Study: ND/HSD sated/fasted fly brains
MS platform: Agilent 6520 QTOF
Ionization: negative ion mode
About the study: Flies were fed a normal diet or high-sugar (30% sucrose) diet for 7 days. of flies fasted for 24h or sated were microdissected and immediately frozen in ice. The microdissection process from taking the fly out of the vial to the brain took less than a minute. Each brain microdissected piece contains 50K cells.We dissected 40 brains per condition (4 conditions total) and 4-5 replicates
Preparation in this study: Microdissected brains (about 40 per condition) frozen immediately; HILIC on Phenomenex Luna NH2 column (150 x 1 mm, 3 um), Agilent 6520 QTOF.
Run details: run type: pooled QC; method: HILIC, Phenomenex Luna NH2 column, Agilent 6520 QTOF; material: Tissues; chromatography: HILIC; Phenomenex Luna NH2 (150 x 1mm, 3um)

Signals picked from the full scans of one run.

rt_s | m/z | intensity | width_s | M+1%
168 | 348.275 | 1.0e3 | 5 | -
168 | 826.555 | 8.7e2 | 8 | 82
169 | 684.459 | 1.6e3 | 5 | -
169 | 401.301 | 1.3e3 | 6 | -
169 | 752.547 | 1.1e3 | 6 | -
169 | 696.496 | 8.3e2 | 4 | -
169 | 217.096 | 8.3e2 | 12 | -
170 | 281.248 | 2.7e3 | 7 | -
170 | 675.516 | 7.1e2 | 5 | -
171 | 772.581 | 2.8e3 | 8 | -
171 | 676.526 | 1.5e3 | 4 | -
171 | 480.308 | 8.8e2 | 4 | -
172 | 576.328 | 1.5e3 | 6 | -
172 | 538.313 | 9.8e2 | 4 | -
176 | 635.413 | 1.7e3 | 4 | 46
176 | 635.493 | 7.3e2 | 8 | -
178 | 695.310 | 1.9e3 | 17 | 49
178 | 651.601 | 9.8e2 | 18 | -
178 | 193.054 | 8.9e2 | 6 | -
178 | 624.575 | 8.0e2 | 9 | -
179 | 629.465 | 2.7e3 | 8 | 40
179 | 192.067 | 1.3e3 | 15 | -
179 | 677.522 | 8.5e2 | 11 | 53
180 | 681.294 | 8.6e2 | 22 | -
181 | 603.449 | 1.3e3 | 8 | -
182 | 623.574 | 1.1e3 | 29 | -
182 | 388.812 | 7.9e2 | 18 | -
183 | 235.181 | 1.5e3 | 33 | -
183 | 649.494 | 8.5e2 | 8 | -
184 | 494.358 | 9.5e2 | 8 | -
186 | 192.066 | 1.4e3 | 15 | -
186 | 333.131 | 7.2e2 | 20 | -
187 | 205.160 | 9.5e2 | 15 | -
187 | 560.299 | 8.5e2 | 6 | -
187 | 193.059 | 8.0e2 | 12 | -
190 | 686.516 | 1.2e3 | 12 | -
190 | 464.277 | 8.8e2 | 13 | -
191 | 501.338 | 8.6e2 | 7 | -
192 | 277.215 | 8.7e2 | 15 | -
193 | 352.856 | 7.8e2 | 32 | -
194 | 797.514 | 1.1e3 | 11 | 71
194 | 609.556 | 8.0e2 | 27 | -
195 | 253.216 | 2.4e3 | 15 | 28
197 | 454.282 | 1.1e3 | 12 | -
197 | 599.530 | 8.3e2 | 8 | -
197 | 459.292 | 7.9e2 | 7 | -
199 | 250.146 | 9.6e2 | 12 | -
201 | 243.062 | 1.4e3 | 33 | -
201 | 281.035 | 1.1e3 | 21 | -
203 | 424.245 | 1.2e3 | 12 | 37
205 | 599.525 | 8.7e2 | 43 | -
207 | 627.557 | 9.5e2 | 30 | -
207 | 352.853 | 7.7e2 | 9 | -
211 | 375.166 | 7.9e2 | 21 | -
213 | 302.065 | 1.3e3 | 39 | -
213 | 171.135 | 1.1e3 | 13 | -
213 | 983.998 | 9.7e2 | 21 | -
214 | 347.131 | 1.2e3 | 10 | -
214 | 818.587 | 9.2e2 | 74 | -
214 | 539.251 | 8.8e2 | 50 | -
214 | 1042.033 | 7.0e2 | 10 | -
215 | 193.058 | 8.1e2 | 13 | -
217 | 205.159 | 7.9e2 | 28 | -
218 | 327.262 | 1.0e3 | 13 | -
218 | 235.179 | 8.2e2 | 26 | -
218 | 817.578 | 8.1e2 | 65 | -
219 | 248.971 | 1.3e3 | 86 | -
219 | 326.110 | 1.1e3 | 31 | -
222 | 134.046 | 1.4e3 | 22 | -
222 | 755.581 | 7.5e2 | 17 | -
222 | 686.510 | 7.5e2 | 27 | -
224 | 352.856 | 8.2e2 | 34 | -
224 | 120.038 | 7.6e2 | 26 | -
225 | 271.086 | 7.4e2 | 9 | -
226 | 746.564 | 7.7e2 | 7 | -
226 | 261.058 | 7.4e2 | 19 | -
230 | 347.135 | 1.8e3 | 57 | -
230 | 258.919 | 1.4e3 | 25 | -
231 | 419.010 | 9.1e2 | 42 | -
231 | 256.236 | 8.2e2 | 44 | -
232 | 1010.565 | 9.5e2 | 19 | 67
232 | 754.572 | 7.7e2 | 33 | -
234 | 310.899 | 7.2e2 | 6 | -
239 | 129.091 | 7.9e2 | 12 | -
240 | 215.033 | 1.0e3 | 12 | -
241 | 157.036 | 1.4e3 | 37 | -
242 | 816.575 | 8.9e2 | 46 | -
243 | 227.200 | 1.2e3 | 68 | -
244 | 208.071 | 8.3e2 | 19 | -
244 | 202.987 | 7.5e2 | 25 | -
245 | 208.069 | 9.7e2 | 24 | -
245 | 380.905 | 7.3e2 | 37 | -
246 | 310.902 | 7.5e2 | 9 | -
247 | 356.134 | 1.9e3 | 19 | 25
247 | 611.397 | 1.9e3 | 13 | 34
247 | 271.083 | 7.6e2 | 23 | -
248 | 138.019 | 1.0e3 | 29 | -
248 | 115.075 | 8.3e2 | 28 | -
249 | 194.905 | 2.1e3 | 64 | -
249 | 235.180 | 8.2e2 | 46 | -
250 | 194.081 | 8.9e2 | 8 | -
250 | 249.033 | 7.1e2 | 18 | -
251 | 983.999 | 9.4e2 | 50 | -
251 | 539.252 | 7.7e2 | 12 | -
252 | 609.381 | 1.8e3 | 11 | 40
252 | 392.111 | 1.2e3 | 43 | -
253 | 258.921 | 1.8e3 | 44 | -
253 | 519.373 | 7.3e2 | 14 | -
254 | 176.045 | 9.7e2 | 55 | -
256 | 232.924 | 1.5e3 | 59 | -
256 | 505.357 | 1.0e3 | 14 | -
256 | 335.902 | 8.4e2 | 41 | -
257 | 336.897 | 2.3e3 | 70 | 34
257 | 281.247 | 7.4e2 | 21 | -
258 | 581.350 | 7.7e2 | 12 | 58
260 | 352.857 | 1.0e3 | 59 | -
260 | 375.165 | 7.9e2 | 47 | -
261 | 479.482 | 1.7e3 | 22 | 36
261 | 1034.983 | 1.4e3 | 8 | -
261 | 249.035 | 8.3e2 | 16 | -
262 | 356.134 | 1.6e3 | 15 | -
262 | 491.341 | 1.6e3 | 14 | 29
263 | 247.040 | 1.7e3 | 105 | -
263 | 465.466 | 1.2e3 | 13 | -
263 | 176.043 | 9.6e2 | 13 | -
263 | 631.492 | 8.4e2 | 5 | 42
264 | 1001.249 | 1.0e3 | 12 | 66
266 | 478.307 | 9.5e2 | 12 | -
268 | 477.322 | 1.7e3 | 12 | -
268 | 527.303 | 1.6e3 | 12 | -
268 | 248.971 | 9.9e2 | 110 | -
268 | 673.506 | 8.6e2 | 18 | -
268 | 129.091 | 6.9e2 | 13 | -
269 | 208.072 | 7.8e2 | 6 | -
270 | 256.234 | 8.6e2 | 19 | -
271 | 437.435 | 2.0e3 | 19 | -
271 | 463.307 | 9.4e2 | 15 | -
272 | 631.500 | 9.2e2 | 26 | -
272 | 310.900 | 8.2e2 | 45 | -
272 | 271.085 | 7.9e2 | 11 | -
273 | 292.891 | 1.6e3 | 60 | -
273 | 354.854 | 7.1e2 | 45 | -
273 | 261.062 | 7.1e2 | 7 | -
274 | 199.168 | 1.3e3 | 9 | -
274 | 438.439 | 9.1e2 | 11 | -
274 | 459.395 | 8.8e2 | 13 | -
275 | 1000.740 | 9.0e2 | 17 | 62
275 | 465.451 | 7.5e2 | 4 | -
276 | 603.482 | 1.3e3 | 18 | -
276 | 419.391 | 7.4e2 | 7 | -
276 | 449.293 | 7.3e2 | 13 | -
277 | 1002.750 | 1.1e3 | 13 | 50
278 | 410.407 | 1.0e3 | 19 | -
278 | 986.755 | 9.0e2 | 16 | -
278 | 271.087 | 8.6e2 | 15 | -
278 | 136.936 | 8.4e2 | 9 | -
279 | 575.457 | 9.3e2 | 4 | -
279 | 352.852 | 9.1e2 | 7 | -
280 | 232.923 | 1.4e3 | 39 | -
280 | 988.774 | 1.1e3 | 18 | 71
280 | 419.386 | 8.3e2 | 12 | -
281 | 421.403 | 1.5e3 | 16 | -
282 | 990.788 | 1.3e3 | 15 | 60
283 | 465.433 | 1.6e3 | 17 | -
283 | 435.277 | 7.3e2 | 10 | -
284 | 491.374 | 9.1e2 | 17 | -
285 | 151.060 | 1.5e3 | 47 | -
286 | 292.891 | 1.5e3 | 69 | -
286 | 992.805 | 9.9e2 | 18 | -
286 | 208.071 | 9.5e2 | 39 | -
287 | 212.085 | 7.1e2 | 16 | -
288 | 983.997 | 1.0e3 | 33 | -
289 | 575.452 | 2.2e3 | 19 | 42
289 | 964.775 | 1.2e3 | 19 | 64
289 | 607.455 | 7.2e2 | 9 | -
291 | 242.077 | 1.3e3 | 49 | -
291 | 256.236 | 8.2e2 | 8 | -
292 | 232.926 | 1.5e3 | 10 | -
292 | 713.491 | 7.6e2 | 13 | -
293 | 573.437 | 1.4e3 | 20 | 38
295 | 199.170 | 1.1e3 | 164 | -
295 | 966.788 | 1.1e3 | 19 | 58
295 | 561.436 | 1.1e3 | 19 | 51
296 | 282.031 | 8.8e2 | 55 | -
296 | 151.058 | 7.8e2 | 11 | -
297 | 388.815 | 6.9e2 | 62 | -
298 | 176.047 | 1.0e3 | 11 | -
299 | 437.402 | 1.6e3 | 12 | 39
299 | 593.444 | 7.4e2 | 9 | -
300 | 361.006 | 1.8e3 | 53 | -
301 | 541.328 | 1.0e3 | 10 | 50
301 | 304.053 | 9.0e2 | 25 | -
302 | 403.332 | 1.1e3 | 19 | -
303 | 541.322 | 1.2e3 | 20 | -
303 | 130.190 | 8.9e2 | 59 | -
304 | 579.428 | 1.3e3 | 17 | -
304 | 403.337 | 9.2e2 | 8 | -
304 | 310.900 | 8.0e2 | 45 | -
305 | 489.274 | 1.2e3 | 11 | -
305 | 449.357 | 7.9e2 | 14 | -
306 | 311.155 | 9.9e2 | 20 | -
306 | 423.411 | 8.6e2 | 13 | -
306 | 271.083 | 7.5e2 | 20 | -
307 | 983.993 | 9.5e2 | 16 | -
307 | 549.427 | 8.3e2 | 16 | -
308 | 399.113 | 1.2e3 | 39 | -
309 | 194.905 | 1.3e3 | 24 | -
310 | 715.516 | 1.1e3 | 38 | -
310 | 409.379 | 1.0e3 | 7 | -
310 | 533.407 | 8.6e2 | 11 | 55
311 | 282.034 | 8.6e2 | 17 | -
312 | 365.342 | 2.5e3 | 16 | -
314 | 814.594 | 1.8e3 | 10 | 47
314 | 409.371 | 1.3e3 | 16 | -
314 | 115.075 | 9.5e2 | 78 | -
314 | 192.070 | 7.0e2 | 12 | -
315 | 342.158 | 9.1e2 | 25 | -
316 | 812.581 | 1.3e3 | 14 | 64
317 | 520.393 | 1.8e3 | 17 | -
317 | 366.108 | 1.5e3 | 33 | -
317 | 551.398 | 9.8e2 | 16 | -
317 | 513.293 | 9.2e2 | 14 | -
318 | 304.052 | 9.0e2 | 24 | -
321 | 421.328 | 1.1e3 | 13 | 32
321 | 216.036 | 1.0e3 | 52 | -
321 | 311.157 | 8.6e2 | 11 | -
325 | 395.380 | 8.5e2 | 16 | -
325 | 271.083 | 7.9e2 | 6 | -
326 | 337.310 | 1.5e3 | 20 | 34
326 | 208.068 | 8.1e2 | 16 | -
326 | 256.236 | 7.5e2 | 29 | -
327 | 490.282 | 1.1e3 | 12 | -
327 | 211.064 | 7.1e2 | 20 | -
328 | 325.310 | 2.5e3 | 17 | 27
328 | 760.549 | 2.0e3 | 11 | 46
328 | 807.986 | 6.9e2 | 14 | -
331 | 247.042 | 1.3e3 | 45 | -
331 | 347.133 | 9.7e2 | 21 | -
331 | 1042.046 | 7.7e2 | 21 | -
332 | 794.498 | 1.5e3 | 13 | 59
332 | 469.333 | 7.8e2 | 23 | -
333 | 767.522 | 2.5e3 | 15 | 55
334 | 222.134 | 1.3e3 | 78 | -
335 | 176.044 | 1.4e3 | 75 | -
335 | 241.216 | 7.4e2 | 45 | -
337 | 381.343 | 8.0e2 | 20 | -
338 | 154.946 | 2.3e3 | 142 | -
338 | 208.071 | 1.2e3 | 22 | -
339 | 232.924 | 1.7e3 | 45 | -
339 | 407.284 | 1.3e3 | 18 | -
339 | 227.201 | 8.9e2 | 45 | -
340 | 788.975 | 1.6e3 | 10 | 18
341 | 746.498 | 1.0e3 | 15 | -
341 | 338.036 | 8.3e2 | 24 | -
343 | 491.358 | 1.3e3 | 21 | 39
343 | 143.034 | 7.5e2 | 31 | -
344 | 393.296 | 1.3e3 | 15 | -
345 | 349.241 | 1.5e3 | 15 | 32
346 | 706.994 | 7.7e2 | 60 | -
346 | 379.273 | 7.6e2 | 8 | -
347 | 68.996 | 8.9e2 | 49 | -
347 | 61.989 | 7.8e2 | 27 | -
347 | 120.039 | 7.7e2 | 14 | -
347 | 388.815 | 7.2e2 | 31 | -
349 | 474.285 | 1.2e3 | 13 | -
349 | 247.076 | 7.9e2 | 7 | -
349 | 198.074 | 7.5e2 | 25 | -
350 | 307.264 | 1.4e3 | 24 | -
351 | 807.985 | 7.6e2 | 18 | -
352 | 143.032 | 7.7e2 | 11 | -
353 | 112.985 | 2.7e3 | 51 | -
355 | 269.087 | 1.8e3 | 19 | 21
355 | 1034.990 | 1.6e3 | 78 | -
355 | 147.044 | 1.5e3 | 34 | -
355 | 409.267 | 9.3e2 | 8 | -
355 | 232.058 | 9.1e2 | 29 | -
356 | 983.997 | 1.3e3 | 9 | -
356 | 997.013 | 1.3e3 | 40 | -
356 | 691.976 | 1.2e3 | 21 | -
356 | 143.035 | 1.2e3 | 10 | -
356 | 958.972 | 7.1e2 | 46 | -
357 | 373.012 | 1.0e3 | 6 | -
358 | 335.226 | 1.7e3 | 13 | -
358 | 409.263 | 9.5e2 | 13 | -
358 | 85.030 | 7.7e2 | 31 | -
358 | 254.959 | 7.7e2 | 29 | -
360 | 295.263 | 1.3e3 | 21 | -
361 | 305.248 | 7.4e2 | 24 | -
362 | 470.324 | 2.2e3 | 16 | 33
362 | 545.464 | 7.0e2 | 8 | -
363 | 665.345 | 1.9e3 | 14 | 47
363 | 653.300 | 1.4e3 | 15 | 40
363 | 286.273 | 1.2e3 | 22 | -
363 | 436.341 | 1.0e3 | 18 | -
363 | 497.330 | 9.2e2 | 14 | -
363 | 341.222 | 8.5e2 | 13 | -
363 | 516.263 | 8.5e2 | 15 | -
363 | 416.322 | 8.2e2 | 8 | -
363 | 569.284 | 7.3e2 | 18 | -
363 | 552.333 | 7.3e2 | 14 | -
364 | 649.290 | 1.1e3 | 11 | 48
364 | 621.259 | 9.1e2 | 11 | -
364 | 440.951 | 9.1e2 | 9 | -
364 | 789.522 | 7.3e2 | 10 | 69
365 | 791.536 | 2.5e3 | 10 | 47
365 | 395.252 | 1.7e3 | 14 | 33
365 | 322.212 | 1.5e3 | 7 | -
365 | 657.503 | 1.0e3 | 15 | -
365 | 468.311 | 8.8e2 | 13 | -
365 | 397.333 | 8.0e2 | 12 | -
365 | 457.233 | 7.9e2 | 8 | -
365 | 382.252 | 7.1e2 | 9 | -
365 | 306.028 | 7.0e2 | 12 | -
366 | 553.271 | 2.4e3 | 12 | 36
367 | 671.520 | 2.6e3 | 12 | 39
367 | 515.258 | 2.4e3 | 30 | -
367 | 670.508 | 9.2e2 | 13 | -
367 | 410.080 | 8.9e2 | 30 | -
367 | 176.048 | 8.4e2 | 7 | -
367 | 739.509 | 7.7e2 | 19 | -
368 | 597.265 | 1.3e3 | 11 | -
368 | 358.948 | 1.2e3 | 20 | -
368 | 225.069 | 1.1e3 | 13 | -
368 | 753.523 | 1.0e3 | 14 | 58
368 | 494.330 | 9.0e2 | 16 | -
369 | 454.297 | 2.3e3 | 16 | -
369 | 507.332 | 2.0e3 | 16 | 39
369 | 271.085 | 1.5e3 | 14 | -
369 | 405.259 | 9.1e2 | 17 | -
369 | 254.963 | 6.9e2 | 9 | -
370 | 493.319 | 1.9e3 | 16 | -
370 | 267.073 | 1.8e3 | 61 | -
370 | 378.238 | 1.7e3 | 17 | -
370 | 143.032 | 1.6e3 | 14 | -
370 | 383.143 | 1.1e3 | 14 | -
370 | 181.070 | 1.1e3 | 27 | -
371 | 431.239 | 2.1e3 | 20 | -
371 | 669.504 | 2.0e3 | 12 | -
371 | 161.045 | 1.8e3 | 28 | -
371 | 422.324 | 1.6e3 | 13 | -
371 | 225.066 | 1.5e3 | 19 | -
371 | 420.304 | 1.3e3 | 10 | -
371 | 536.298 | 8.2e2 | 16 | -
371 | 352.859 | 6.9e2 | 45 | -
372 | 113.024 | 2.7e3 | 53 | -
372 | 439.269 | 1.3e3 | 7 | 44
372 | 691.261 | 1.2e3 | 25 | -
372 | 483.297 | 1.0e3 | 14 | -
372 | 775.284 | 8.4e2 | 10 | -
372 | 751.503 | 8.0e2 | 10 | 76
372 | 342.157 | 7.9e2 | 25 | -
373 | 693.279 | 1.9e3 | 17 | 40
373 | 180.060 | 1.4e3 | 22 | -
373 | 513.240 | 1.2e3 | 23 | 40
373 | 730.572 | 1.2e3 | 17 | 40
373 | 131.035 | 8.6e2 | 28 | -
373 | 363.423 | 8.4e2 | 10 | -
374 | 101.025 | 1.8e3 | 17 | -
374 | 513.247 | 1.3e3 | 14 | -
374 | 257.057 | 1.1e3 | 17 | -
374 | 667.493 | 1.0e3 | 17 | 49
375 | 597.260 | 1.6e3 | 18 | -
375 | 452.281 | 1.5e3 | 16 | 42
375 | 367.090 | 1.5e3 | 24 | -
376 | 609.260 | 2.4e3 | 21 | 32
376 | 595.243 | 8.9e2 | 24 | -
376 | 241.214 | 7.8e2 | 10 | -
376 | 121.031 | 7.5e2 | 18 | -
376 | 415.214 | 7.1e2 | 10 | -
377 | 307.067 | 8.7e2 | 9 | -
377 | 376.223 | 7.8e2 | 5 | -
377 | 368.979 | 7.6e2 | 13 | -
378 | 271.080 | 1.5e3 | 7 | -
378 | 583.469 | 1.5e3 | 15 | -
378 | 71.015 | 1.3e3 | 30 | -
378 | 291.101 | 8.0e2 | 7 | -
378 | 319.146 | 7.2e2 | 7 | -
379 | 418.293 | 1.2e3 | 16 | -
379 | 208.070 | 8.6e2 | 20 | -
379 | 286.094 | 8.4e2 | 15 | -
380 | 469.283 | 2.9e3 | 16 | 43
380 | 522.961 | 1.6e3 | 5 | -
380 | 460.299 | 1.4e3 | 12 | -
380 | 608.245 | 1.0e3 | 18 | -
380 | 177.040 | 9.4e2 | 19 | -
380 | 505.316 | 8.9e2 | 8 | -
380 | 192.067 | 8.8e2 | 26 | -
380 | 491.305 | 8.3e2 | 20 | -
380 | 679.263 | 7.9e2 | 17 | -
381 | 450.266 | 2.0e3 | 13 | -
381 | 418.288 | 1.1e3 | 8 | -
381 | 771.248 | 1.0e3 | 12 | -
381 | 276.942 | 8.9e2 | 40 | -
382 | 149.046 | 1.8e3 | 53 | -
382 | 526.245 | 1.8e3 | 13 | -
382 | 689.247 | 1.6e3 | 17 | -
382 | 348.224 | 1.1e3 | 12 | -
382 | 532.269 | 9.0e2 | 15 | -
383 | 513.302 | 1.9e3 | 10 | -
383 | 429.223 | 1.8e3 | 16 | 37
